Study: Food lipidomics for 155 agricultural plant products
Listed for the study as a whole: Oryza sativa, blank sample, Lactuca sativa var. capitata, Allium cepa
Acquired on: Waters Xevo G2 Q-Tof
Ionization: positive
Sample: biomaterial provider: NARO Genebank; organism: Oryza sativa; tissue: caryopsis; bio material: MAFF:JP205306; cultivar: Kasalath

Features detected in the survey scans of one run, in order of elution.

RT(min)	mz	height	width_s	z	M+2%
6.51	833.7016	1.0e3	2	-	-
6.51	183.1007	9.9e2	1	-	-
6.51	251.1245	9.7e2	4	-	-
6.51	371.3161	8.2e2	7	-	-
6.51	930.7640	6.3e2	6	-	-
6.51	134.1185	6.2e2	1	-	-
6.52	155.1073	9.2e2	22	-	-
6.52	913.7732	7.5e2	3	-	-
6.52	837.6433	8.9e2	1	-	-
6.52	806.6748	5.9e2	2	-	-
6.53	190.9586	1.4e3	7	-	-
6.53	642.5870	6.4e2	2	-	-
6.53	209.1148	5.9e2	9	-	-
6.53	449.3477	5.9e2	2	-	-
6.53	393.2856	6.8e2	8	-	-
6.53	114.0907	6.8e2	3	-	-
6.53	255.1228	6.5e2	5	-	-
6.53	261.1497	6.2e2	5	-	-
6.53	255.1511	6.2e2	2	-	-
6.53	830.6457	6.0e2	2	-	-
6.54	183.1029	1.3e3	2	1	-
6.54	171.1010	8.6e2	3	-	-
6.54	157.0891	7.3e2	3	-	-
6.54	123.0801	9.3e2	7	-	-
6.54	156.1147	6.9e2	2	-	-
6.54	906.7787	1.1e3	5	-	-
6.54	642.5993	8.0e2	3	-	-
6.54	197.1179	6.4e2	2	-	-
6.54	834.7347	6.1e2	2	-	-
6.55	860.7113	1.3e3	2	1	-
6.55	241.1437	7.7e2	4	-	-
6.55	262.1605	7.3e2	2	-	-
6.55	274.1674	6.8e2	2	-	-
6.55	399.3355	9.8e2	2	-	-
6.55	338.3427	7.3e2	3	-	-
6.55	477.3724	6.7e2	2	-	-
6.56	229.1449	1.0e3	2	-	-
6.56	213.1494	8.9e2	2	-	-
6.56	255.1601	7.9e2	4	-	-
6.56	1067.6394	7.6e2	3	-	-
